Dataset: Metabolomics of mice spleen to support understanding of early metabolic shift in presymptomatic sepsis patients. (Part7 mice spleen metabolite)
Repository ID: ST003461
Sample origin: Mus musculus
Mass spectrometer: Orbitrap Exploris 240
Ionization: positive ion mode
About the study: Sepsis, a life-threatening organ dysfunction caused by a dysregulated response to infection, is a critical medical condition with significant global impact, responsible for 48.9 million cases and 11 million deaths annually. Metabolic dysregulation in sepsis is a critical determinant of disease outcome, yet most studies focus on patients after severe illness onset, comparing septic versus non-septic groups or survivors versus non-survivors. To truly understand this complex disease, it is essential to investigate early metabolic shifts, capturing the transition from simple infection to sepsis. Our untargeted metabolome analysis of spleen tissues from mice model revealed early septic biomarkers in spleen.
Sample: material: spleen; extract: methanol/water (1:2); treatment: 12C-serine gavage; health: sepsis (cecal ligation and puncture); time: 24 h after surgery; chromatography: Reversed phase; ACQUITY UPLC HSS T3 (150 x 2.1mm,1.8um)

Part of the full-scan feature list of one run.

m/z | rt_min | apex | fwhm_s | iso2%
132.958 | 0.20 | 2.2e6 | 13 | -
117.959 | 0.20 | 1.6e6 | 13 | -
150.969 | 0.20 | 1.1e6 | 14 | -
79.956 | 0.20 | 5.1e5 | 21 | -
104.963 | 0.20 | 3.4e5 | 17 | -
264.873 | 0.20 | 3.1e5 | 48 | -
263.889 | 0.20 | 2.7e5 | 46 | 17
191.972 | 0.21 | 3.3e5 | 53 | -
173.029 | 0.27 | 2.6e5 | 24 | -
159.013 | 0.28 | 7.9e5 | 32 | 8
431.819 | 0.38 | 4.4e5 | 37 | -
117.959 | 0.54 | 1.4e6 | 13 | -
117.959 | 0.61 | 1.5e6 | 13 | -
89.964 | 0.61 | 6.1e5 | 36 | -
462.825 | 0.64 | 2.8e5 | 41 | -
135.969 | 0.77 | 3.6e5 | 46 | -
117.959 | 0.90 | 1.7e6 | 18 | -
204.220 | 0.91 | 2.0e6 | 3 | -
307.143 | 0.91 | 1.7e6 | 3 | 17
265.145 | 0.91 | 1.6e6 | 3 | 43
112.112 | 0.91 | 1.4e6 | 3 | -
449.078 | 0.91 | 1.4e6 | 3 | 32
293.119 | 0.91 | 1.4e6 | 3 | 41
256.134 | 0.91 | 7.9e5 | 3 | -
259.143 | 0.91 | 5.7e5 | 3 | -
73.969 | 0.91 | 3.9e5 | 39 | -
302.140 | 0.92 | 8.0e5 | 3 | -
217.239 | 0.92 | 4.4e5 | 3 | -
85.089 | 0.92 | 3.5e5 | 3 | -
118.086 | 0.94 | 8.0e5 | 13 | -
112.112 | 0.96 | 9.0e5 | 7 | -
208.087 | 0.96 | 8.5e5 | 4 | 47
160.181 | 0.96 | 6.7e5 | 3 | -
147.163 | 0.96 | 5.8e5 | 5 | -
246.090 | 0.96 | 5.5e5 | 3 | 45
75.092 | 1.00 | 5.9e5 | 3 | -
275.208 | 1.01 | 4.6e5 | 3 | -
120.020 | 1.01 | 4.0e5 | 3 | -
148.976 | 1.01 | 3.7e5 | 4 | -
86.993 | 1.02 | 1.7e6 | 3 | 14
218.984 | 1.02 | 1.2e6 | 3 | 25
73.084 | 1.02 | 9.7e5 | 3 | -
216.951 | 1.02 | 9.5e5 | 3 | 15
130.965 | 1.02 | 7.4e5 | 3 | -
114.988 | 1.02 | 5.9e5 | 3 | 62
234.961 | 1.02 | 5.8e5 | 3 | 15
232.999 | 1.02 | 5.8e5 | 3 | 32
89.964 | 1.02 | 4.9e5 | 8 | -
232.923 | 1.02 | 4.0e5 | 4 | 16
102.970 | 1.02 | 4.0e5 | 3 | -
248.901 | 1.02 | 3.2e5 | 4 | -
147.014 | 1.02 | 3.2e5 | 3 | 16
86.009 | 1.02 | 2.9e5 | 3 | -
249.949 | 1.02 | 2.8e5 | 4 | 20
103.006 | 1.02 | 2.7e5 | 3 | -
284.172 | 1.05 | 4.9e5 | 3 | -
627.201 | 1.05 | 3.6e5 | 3 | -
116.071 | 1.07 | 5.0e5 | 3 | -
133.097 | 1.07 | 4.7e5 | 3 | -
261.037 | 1.07 | 4.1e5 | 6 | -
191.077 | 1.08 | 2.6e6 | 2 | -
298.187 | 1.08 | 1.5e6 | 3 | -
226.951 | 1.08 | 6.2e5 | 2 | -
84.081 | 1.08 | 6.1e5 | 3 | -
158.964 | 1.08 | 4.0e5 | 2 | -
190.912 | 1.09 | 2.5e6 | 3 | -
206.886 | 1.09 | 2.4e6 | 3 | -
124.923 | 1.09 | 1.6e6 | 3 | -
174.896 | 1.09 | 1.6e6 | 2 | -
185.069 | 1.09 | 1.5e6 | 3 | -
90.977 | 1.09 | 9.3e5 | 3 | -
164.930 | 1.09 | 7.6e5 | 3 | -
142.948 | 1.09 | 5.6e5 | 3 | -
272.101 | 1.09 | 4.8e5 | 3 | -
341.170 | 1.09 | 3.8e5 | 3 | -
84.911 | 1.09 | 3.2e5 | 3 | -
112.896 | 1.10 | 2.3e6 | 2 | -
179.982 | 1.10 | 8.9e5 | 3 | -
120.966 | 1.10 | 8.1e5 | 3 | -
299.112 | 1.10 | 2.8e5 | 3 | -
261.156 | 1.11 | 2.5e6 | 2 | -
234.145 | 1.11 | 2.1e6 | 3 | -
204.134 | 1.11 | 1.9e6 | 3 | -
164.008 | 1.11 | 8.3e5 | 3 | -
298.993 | 1.11 | 6.1e5 | 3 | -
129.102 | 1.11 | 5.5e5 | 3 | -
283.019 | 1.11 | 4.6e5 | 4 | -
76.039 | 1.12 | 1.8e6 | 3 | -
161.128 | 1.12 | 1.6e6 | 3 | -
198.097 | 1.12 | 1.3e6 | 3 | -
270.120 | 1.12 | 8.8e5 | 2 | -
243.026 | 1.12 | 6.2e5 | 3 | -
309.166 | 1.12 | 3.2e5 | 3 | -
230.161 | 1.12 | 2.9e5 | 3 | -
88.039 | 1.13 | 2.1e6 | 3 | -
148.004 | 1.13 | 1.3e6 | 3 | -
116.034 | 1.13 | 1.2e6 | 3 | -
163.978 | 1.13 | 1.0e6 | 3 | -
87.055 | 1.13 | 9.3e5 | 3 | -
170.092 | 1.13 | 8.0e5 | 3 | -
74.024 | 1.13 | 7.8e5 | 3 | -
414.007 | 1.13 | 3.4e5 | 3 | -
95.060 | 1.13 | 2.8e5 | 4 | -
155.043 | 1.13 | 2.6e5 | 3 | -
262.140 | 1.14 | 2.2e6 | 3 | -
128.018 | 1.14 | 1.6e6 | 3 | -
108.011 | 1.14 | 1.1e6 | 3 | -
127.025 | 1.14 | 9.6e5 | 3 | -
376.051 | 1.14 | 6.4e5 | 3 | -
196.968 | 1.14 | 5.6e5 | 3 | -
157.074 | 1.14 | 4.1e5 | 3 | -
128.026 | 1.14 | 3.4e5 | 3 | -
90.055 | 1.14 | 3.0e5 | 2 | -
222.029 | 1.15 | 1.7e6 | 4 | -
86.096 | 1.15 | 1.6e6 | 4 | -
126.103 | 1.15 | 1.1e6 | 3 | -
206.055 | 1.15 | 1.1e6 | 4 | -
185.071 | 1.15 | 9.2e5 | 3 | -
193.082 | 1.15 | 9.1e5 | 3 | -
262.176 | 1.15 | 7.1e5 | 3 | -
198.053 | 1.15 | 6.9e5 | 3 | -
125.000 | 1.15 | 6.5e5 | 4 | -
401.216 | 1.15 | 4.2e5 | 3 | -
445.206 | 1.15 | 3.6e5 | 3 | -
216.063 | 1.16 | 2.6e6 | 3 | -
220.093 | 1.16 | 1.7e6 | 3 | -
117.959 | 1.16 | 1.0e6 | 5 | -
358.210 | 1.16 | 3.9e5 | 3 | -
110.027 | 1.16 | 3.5e5 | 3 | -
190.082 | 1.16 | 3.1e5 | 4 | -
283.998 | 1.16 | 2.6e5 | 4 | -
163.071 | 1.18 | 1.2e6 | 3 | -
84.044 | 1.18 | 9.0e5 | 2 | -
203.066 | 1.18 | 4.2e5 | 3 | -
189.980 | 1.18 | 3.9e5 | 2 | -
250.122 | 1.19 | 2.0e6 | 3 | -
262.151 | 1.19 | 1.8e6 | 3 | -
289.162 | 1.19 | 6.2e5 | 3 | -
248.088 | 1.19 | 5.0e5 | 5 | -
326.108 | 1.19 | 4.9e5 | 3 | -
101.071 | 1.19 | 4.9e5 | 2 | -
170.058 | 1.19 | 4.2e5 | 3 | -
290.087 | 1.19 | 3.5e5 | 3 | -
104.107 | 1.20 | 1.8e6 | 3 | -
159.076 | 1.20 | 5.2e5 | 3 | -
209.103 | 1.20 | 4.0e5 | 3 | -
116.071 | 1.21 | 1.6e6 | 3 | -
158.092 | 1.21 | 1.6e6 | 3 | -
176.116 | 1.21 | 1.3e6 | 3 | -
221.077 | 1.21 | 1.3e6 | 5 | -
117.959 | 1.21 | 1.3e6 | 4 | -
247.058 | 1.21 | 1.0e6 | 3 | -
204.098 | 1.21 | 9.8e5 | 3 | -
358.185 | 1.21 | 8.8e5 | 3 | -
157.108 | 1.21 | 6.7e5 | 3 | -
280.092 | 1.22 | 2.5e6 | 3 | -
102.055 | 1.22 | 2.1e6 | 5 | -
84.044 | 1.22 | 2.0e6 | 3 | -
202.078 | 1.22 | 1.9e6 | 8 | -
191.066 | 1.22 | 1.1e6 | 3 | -
284.135 | 1.22 | 8.2e5 | 3 | -
533.258 | 1.22 | 6.5e5 | 3 | -
203.086 | 1.22 | 5.9e5 | 4 | -
125.001 | 1.22 | 5.7e5 | 3 | -
76.076 | 1.22 | 4.9e5 | 3 | -
192.123 | 1.22 | 4.8e5 | 3 | -
173.056 | 1.22 | 4.4e5 | 3 | -
271.104 | 1.22 | 3.0e5 | 3 | -
198.124 | 1.23 | 8.8e5 | 3 | -
124.087 | 1.23 | 7.9e5 | 3 | -
198.097 | 1.23 | 7.5e5 | 5 | -
332.193 | 1.23 | 6.9e5 | 3 | -
247.985 | 1.23 | 6.5e5 | 3 | -
166.114 | 1.23 | 3.7e5 | 3 | -
153.092 | 1.23 | 3.5e5 | 3 | -
349.033 | 1.23 | 3.4e5 | 2 | -
207.098 | 1.24 | 2.3e6 | 3 | -
270.120 | 1.24 | 5.3e5 | 3 | -
335.192 | 1.25 | 2.3e6 | 3 | -
234.108 | 1.25 | 1.7e6 | 4 | -
160.097 | 1.25 | 5.7e5 | 2 | -
144.102 | 1.26 | 1.7e6 | 3 | -
249.072 | 1.26 | 1.1e6 | 3 | -
122.027 | 1.26 | 8.3e5 | 3 | -
290.146 | 1.26 | 6.8e5 | 3 | -
84.081 | 1.26 | 3.1e5 | 3 | -
120.102 | 1.27 | 6.4e5 | 3 | -
289.162 | 1.28 | 2.0e6 | 3 | -
205.082 | 1.28 | 1.0e6 | 3 | -
203.053 | 1.28 | 8.1e5 | 4 | -
285.119 | 1.28 | 7.7e5 | 4 | -
219.027 | 1.28 | 4.7e5 | 3 | -
180.087 | 1.28 | 4.6e5 | 7 | -
244.093 | 1.28 | 4.4e5 | 4 | -
303.177 | 1.30 | 9.2e5 | 3 | -
217.082 | 1.30 | 7.1e5 | 3 | -
176.103 | 1.30 | 5.1e5 | 3 | -
166.053 | 1.31 | 4.4e5 | 3 | -
241.129 | 1.31 | 4.3e5 | 3 | -
189.087 | 1.31 | 4.2e5 | 3 | -
244.165 | 1.32 | 6.2e5 | 4 | -
363.235 | 1.32 | 5.2e5 | 3 | -
247.153 | 1.32 | 5.0e5 | 3 | -
204.098 | 1.33 | 1.2e6 | 3 | -
262.103 | 1.33 | 8.9e5 | 6 | -
186.087 | 1.33 | 8.3e5 | 3 | -
173.042 | 1.33 | 7.4e5 | 3 | -
187.071 | 1.33 | 6.9e5 | 3 | -
318.202 | 1.33 | 4.3e5 | 3 | -
168.087 | 1.33 | 3.7e5 | 3 | -
204.087 | 1.34 | 2.3e6 | 3 | -
198.089 | 1.34 | 1.6e6 | 3 | -
201.087 | 1.34 | 1.2e6 | 3 | -
244.079 | 1.34 | 1.1e6 | 3 | -
222.097 | 1.34 | 1.0e6 | 3 | -
159.076 | 1.34 | 9.8e5 | 4 | -
186.076 | 1.34 | 9.8e5 | 3 | -
260.053 | 1.34 | 8.5e5 | 3 | -
240.096 | 1.34 | 7.1e5 | 3 | -
138.055 | 1.34 | 4.0e5 | 3 | -
168.066 | 1.34 | 3.4e5 | 3 | -
199.069 | 1.34 | 2.7e5 | 2 | -
187.037 | 1.35 | 1.9e6 | 3 | -
113.000 | 1.35 | 1.8e6 | 3 | -
235.092 | 1.35 | 9.3e5 | 3 | -
87.044 | 1.36 | 2.0e6 | 3 | -
86.060 | 1.36 | 1.1e6 | 3 | -
110.071 | 1.36 | 1.0e6 | 2 | -
370.074 | 1.36 | 8.7e5 | 3 | -
290.146 | 1.37 | 1.4e6 | 3 | -
115.037 | 1.37 | 3.7e5 | 3 | -
192.979 | 1.37 | 3.6e5 | 3 | -
172.167 | 1.38 | 9.3e5 | 3 | -
69.045 | 1.38 | 6.6e5 | 5 | -
117.959 | 1.40 | 1.4e6 | 7 | 13
191.103 | 1.40 | 1.1e6 | 3 | -
69.137 | 1.40 | 9.6e5 | 3 | -
85.028 | 1.40 | 8.1e5 | 3 | -
111.148 | 1.40 | 7.1e5 | 3 | -
203.086 | 1.40 | 5.4e5 | 3 | -
173.092 | 1.40 | 5.2e5 | 3 | -
257.124 | 1.40 | 4.8e5 | 3 | -
275.135 | 1.41 | 2.3e6 | 3 | -
69.045 | 1.41 | 1.4e6 | 3 | -
102.091 | 1.41 | 1.1e6 | 3 | -
163.110 | 1.41 | 5.3e5 | 3 | -
88.076 | 1.41 | 4.5e5 | 5 | -
188.176 | 1.42 | 2.6e6 | 3 | -
245.077 | 1.42 | 1.3e6 | 3 | -
263.087 | 1.42 | 1.2e6 | 3 | -
177.087 | 1.43 | 1.4e6 | 3 | -
247.042 | 1.43 | 5.7e5 | 3 | -
89.964 | 1.43 | 4.7e5 | 7 | -
263.016 | 1.43 | 2.8e5 | 3 | -
224.077 | 1.43 | 2.6e5 | 3 | -
289.187 | 1.44 | 1.6e6 | 3 | -
76.076 | 1.44 | 4.5e5 | 3 | -
237.054 | 1.44 | 4.1e5 | 3 | -
390.210 | 1.44 | 3.1e5 | 3 | -
278.128 | 1.45 | 1.9e6 | 3 | 3
391.182 | 1.45 | 8.3e5 | 3 | -
382.182 | 1.45 | 7.5e5 | 3 | -
230.113 | 1.45 | 4.2e5 | 4 | -
205.082 | 1.46 | 1.9e6 | 3 | -
221.113 | 1.46 | 1.3e6 | 3 | -
222.097 | 1.46 | 8.9e5 | 4 | -
276.155 | 1.46 | 4.0e5 | 2 | -
183.074 | 1.46 | 3.7e5 | 3 | -
203.103 | 1.46 | 2.7e5 | 3 | -
231.097 | 1.46 | 2.6e5 | 3 | -
337.161 | 1.47 | 1.6e6 | 3 | 4
215.995 | 1.47 | 6.5e5 | 3 | -
445.138 | 1.47 | 6.1e5 | 3 | -
120.065 | 1.47 | 4.7e5 | 2 | -
276.119 | 1.47 | 4.5e5 | 3 | -
162.076 | 1.47 | 3.5e5 | 3 | -
444.130 | 1.47 | 3.0e5 | 3 | -
144.065 | 1.47 | 2.7e5 | 4 | -
137.071 | 1.48 | 1.1e6 | 3 | -
244.079 | 1.48 | 6.2e5 | 5 | -
73.969 | 1.48 | 3.3e5 | 23 | -
262.103 | 1.48 | 2.9e5 | 3 | -
120.066 | 1.50 | 2.6e6 | 2 | -
204.087 | 1.50 | 1.2e6 | 5 | -
186.076 | 1.50 | 5.4e5 | 5 | -
187.071 | 1.50 | 4.4e5 | 5 | -
173.042 | 1.51 | 4.0e5 | 3 | -
138.055 | 1.51 | 4.0e5 | 4 | -
117.959 | 1.52 | 1.3e6 | 4 | -
247.042 | 1.52 | 3.0e5 | 5 | -
224.113 | 1.53 | 5.9e5 | 3 | -
89.964 | 1.53 | 5.2e5 | 7 | -
447.068 | 1.53 | 5.0e5 | 3 | -
87.055 | 1.54 | 5.7e5 | 3 | -
130.050 | 1.54 | 4.5e5 | 3 | -
194.048 | 1.54 | 3.7e5 | 2 | -
345.078 | 1.54 | 3.7e5 | 2 | -
227.114 | 1.55 | 2.3e6 | 3 | -
102.055 | 1.55 | 1.8e6 | 3 | -
263.146 | 1.55 | 1.7e6 | 3 | -
200.103 | 1.55 | 1.7e6 | 3 | -
276.192 | 1.55 | 1.4e6 | 2 | -
187.071 | 1.55 | 1.4e6 | 3 | -
205.082 | 1.55 | 1.1e6 | 3 | -
133.074 | 1.55 | 8.8e5 | 3 | -
272.172 | 1.55 | 8.3e5 | 2 | -
250.086 | 1.55 | 6.6e5 | 3 | -
377.203 | 1.55 | 6.1e5 | 2 | -
173.092 | 1.55 | 5.4e5 | 3 | -
162.956 | 1.55 | 5.1e5 | 3 | -
235.092 | 1.55 | 5.0e5 | 3 | -
130.086 | 1.55 | 5.0e5 | 3 | -
278.128 | 1.55 | 4.9e5 | 3 | -
262.103 | 1.55 | 4.9e5 | 3 | -
248.124 | 1.55 | 4.9e5 | 3 | -
144.102 | 1.55 | 4.8e5 | 3 | -
129.102 | 1.55 | 4.8e5 | 3 | -
428.098 | 1.55 | 4.6e5 | 2 | -
74.060 | 1.55 | 4.5e5 | 3 | -
221.113 | 1.55 | 4.3e5 | 3 | -
201.632 | 1.55 | 3.8e5 | 3 | -
134.027 | 1.55 | 3.7e5 | 2 | -
275.171 | 1.55 | 3.7e5 | 2 | -
223.075 | 1.55 | 3.2e5 | 2 | -
228.171 | 1.55 | 3.1e5 | 2 | -
172.108 | 1.55 | 3.1e5 | 3 | -
245.077 | 1.55 | 3.0e5 | 3 | -
179.048 | 1.55 | 2.9e5 | 4 | -
237.054 | 1.55 | 2.8e5 | 4 | -
319.022 | 1.55 | 2.7e5 | 2 | -
244.129 | 1.58 | 9.5e5 | 3 | -
260.197 | 1.58 | 6.2e5 | 3 | -
237.135 | 1.58 | 5.9e5 | 3 | -
292.103 | 1.58 | 5.9e5 | 3 | -
156.077 | 1.58 | 5.5e5 | 3 | -
215.016 | 1.59 | 6.4e5 | 5 | -
193.064 | 1.59 | 6.2e5 | 3 | -
126.022 | 1.60 | 3.4e5 | 3 | -
74.096 | 1.60 | 3.3e5 | 7 | -
168.032 | 1.60 | 2.8e5 | 3 | -
186.106 | 1.61 | 1.2e6 | 3 | -
232.091 | 1.61 | 5.7e5 | 3 | -
283.169 | 1.61 | 5.2e5 | 4 | -
144.065 | 1.61 | 3.8e5 | 2 | -
73.969 | 1.61 | 3.0e5 | 8 | -
277.103 | 1.62 | 2.6e6 | 3 | 1
259.092 | 1.62 | 2.0e6 | 3 | -
223.075 | 1.62 | 3.4e5 | 3 | -
84.044 | 1.64 | 9.5e5 | 4 | -
217.118 | 1.67 | 1.4e6 | 4 | 1
288.228 | 1.68 | 2.4e6 | 4 | -
217.068 | 1.68 | 1.0e6 | 3 | -
163.060 | 1.68 | 6.4e5 | 4 | -
85.028 | 1.68 | 2.7e5 | 4 | -
275.171 | 1.69 | 6.5e5 | 4 | -
89.964 | 1.69 | 5.9e5 | 9 | -
260.172 | 1.70 | 1.3e6 | 4 | -
74.096 | 1.70 | 6.9e5 | 6 | -
377.214 | 1.72 | 2.7e5 | 4 | -
248.160 | 1.73 | 2.4e6 | 4 | -
80.049 | 1.73 | 6.0e5 | 13 | -
117.959 | 1.75 | 1.6e6 | 16 | -
127.073 | 1.75 | 2.8e5 | 3 | -
302.067 | 1.76 | 6.1e5 | 3 | -
204.147 | 1.76 | 5.9e5 | 3 | -
89.964 | 1.76 | 5.2e5 | 6 | -
69.045 | 1.76 | 4.2e5 | 15 | -
147.076 | 1.79 | 2.6e6 | 2 | 1
90.055 | 1.79 | 1.5e6 | 3 | -
80.049 | 1.79 | 9.6e5 | 3 | -
133.061 | 1.79 | 3.7e5 | 3 | -
169.058 | 1.79 | 3.2e5 | 3 | -
72.080 | 1.80 | 6.4e5 | 3 | -
173.092 | 1.80 | 5.8e5 | 3 | -
399.144 | 1.81 | 1.2e6 | 3 | -
402.669 | 1.81 | 7.3e5 | 3 | -
250.809 | 1.81 | 4.3e5 | 3 | -
414.144 | 1.81 | 2.6e5 | 3 | -
235.119 | 1.82 | 4.6e5 | 3 | -
353.054 | 1.82 | 2.7e5 | 3 | -
218.011 | 1.83 | 8.5e5 | 3 | -
289.085 | 1.83 | 6.6e5 | 3 | -
406.163 | 1.83 | 6.0e5 | 3 | -
405.155 | 1.83 | 5.7e5 | 3 | -
255.098 | 1.83 | 2.8e5 | 3 | -
290.182 | 1.84 | 2.1e6 | 3 | -
347.199 | 1.84 | 1.6e6 | 3 | -
204.098 | 1.84 | 1.3e6 | 5 | -
187.071 | 1.84 | 9.6e5 | 3 | -
431.236 | 1.84 | 7.5e5 | 3 | -
310.154 | 1.84 | 4.9e5 | 3 | -
226.080 | 1.84 | 3.3e5 | 5 | -
170.045 | 1.84 | 3.0e5 | 3 | -
317.193 | 1.85 | 1.7e6 | 3 | 2
159.076 | 1.85 | 9.6e5 | 3 | -
90.055 | 1.85 | 8.9e5 | 3 | -
199.069 | 1.85 | 7.9e5 | 3 | -
540.835 | 1.85 | 7.2e5 | 2 | -
461.283 | 1.85 | 4.7e5 | 2 | -
145.061 | 1.85 | 4.1e5 | 3 | -
